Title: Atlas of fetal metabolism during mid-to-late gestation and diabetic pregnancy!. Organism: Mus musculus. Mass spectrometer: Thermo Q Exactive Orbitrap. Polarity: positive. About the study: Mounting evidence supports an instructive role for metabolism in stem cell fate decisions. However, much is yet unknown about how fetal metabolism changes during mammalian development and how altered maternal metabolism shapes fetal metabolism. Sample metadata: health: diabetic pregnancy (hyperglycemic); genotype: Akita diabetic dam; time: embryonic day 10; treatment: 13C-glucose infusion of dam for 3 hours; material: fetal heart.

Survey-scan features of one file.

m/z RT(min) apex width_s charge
190.144 10.47 5.0e3 49 -
711.127 10.53 1.3e5 17 1
212.015 10.53 4.5e4 20 -
268.992 10.53 4.0e4 17 -
262.051 10.53 3.7e4 30 -
248.076 10.53 3.7e4 17 -
263.087 10.53 3.2e4 17 -
831.077 10.53 2.3e4 13 -
210.061 10.53 1.6e4 17 -
184.035 10.53 1.6e4 20 -
222.097 10.53 1.5e4 13 -
342.960 10.53 1.2e4 13 -
253.180 10.53 8.0e3 412 -
298.274 10.53 7.8e3 200 -
384.221 10.53 7.5e3 76 -
423.183 10.53 7.1e3 27 -
133.061 10.53 6.7e3 37 -
183.102 10.53 6.7e3 371 -
264.159 10.53 5.8e3 34 -
206.139 10.53 5.8e3 48 -
286.201 10.53 5.3e3 149 -
159.149 10.53 5.1e3 51 -
299.258 10.53 4.9e3 264 -
212.091 10.59 1.6e5 20 -
212.061 10.59 6.7e4 31 -
212.074 10.59 2.2e4 44 -
200.019 10.59 1.4e4 17 -
184.949 10.59 1.1e4 20 -
254.066 10.59 8.9e3 20 -
192.123 10.59 7.0e3 37 -
230.175 10.59 6.9e3 374 -
189.149 10.59 5.9e3 65 -
225.123 10.59 5.7e3 55 -
240.171 10.59 5.7e3 34 -
174.149 10.59 5.6e3 354 -
252.977 10.64 2.4e5 17 -
248.022 10.64 1.8e5 13 -
133.028 10.64 1.4e5 17 -
257.932 10.64 1.3e5 24 -
235.951 10.64 4.9e4 20 -
367.971 10.64 4.8e4 17 -
292.942 10.64 4.0e4 24 -
372.926 10.64 3.6e4 17 -
153.957 10.64 3.4e4 17 -
465.926 10.64 3.2e4 13 -
366.909 10.64 3.2e4 17 -
470.881 10.64 2.8e4 17 -
230.995 10.64 2.7e4 13 -
290.072 10.64 2.7e4 17 -
391.959 10.64 2.7e4 20 -
482.965 10.64 2.5e4 13 -
333.968 10.64 2.3e4 20 -
487.920 10.64 2.2e4 13 -
481.903 10.64 2.2e4 17 -
486.859 10.64 1.9e4 17 -
179.010 10.64 1.9e4 17 -
254.973 10.64 1.8e4 17 -
317.991 10.64 1.7e4 20 -
120.957 10.64 1.4e4 17 -
451.994 10.64 1.4e4 20 -
268.951 10.64 1.4e4 13 -
227.030 10.64 1.3e4 17 -
447.038 10.64 1.3e4 17 -
412.891 10.64 1.3e4 20 -
585.875 10.64 1.3e4 13 -
259.928 10.64 1.3e4 20 -
226.046 10.64 1.3e4 17 -
176.962 10.64 1.1e4 20 -
475.836 10.64 1.1e4 17 -
492.876 10.64 1.0e4 13 -
139.979 10.64 1.0e4 13 -
350.932 10.64 1.0e4 13 -
407.936 10.64 9.6e3 13 -
256.880 10.64 9.6e3 17 -
117.070 10.64 9.2e3 439 -
397.102 10.64 8.9e3 13 -
257.169 10.64 7.8e3 350 -
198.113 10.64 7.2e3 347 -
264.884 10.64 7.1e3 17 -
226.108 10.64 6.9e3 44 -
224.128 10.64 6.2e3 367 -
212.128 10.70 7.0e4 41 1
212.106 10.70 5.1e4 59 -
158.913 10.70 4.6e4 27 -
212.177 10.70 4.5e4 51 -
240.906 10.70 4.2e4 24 -
276.964 10.70 2.9e4 20 -
396.914 10.70 2.2e4 24 -
273.906 10.70 2.0e4 20 -
377.882 10.70 1.9e4 20 -
371.865 10.70 1.4e4 17 -
382.837 10.70 1.3e4 20 -
220.916 10.70 1.2e4 27 -
234.061 10.70 9.6e3 17 -
491.813 10.70 7.9e3 13 -
262.144 10.70 6.9e3 72 -
370.000 10.70 6.7e3 24 -
178.986 10.70 5.9e3 101 -
224.020 10.70 5.1e3 17 -
169.086 10.70 4.4e3 27 -
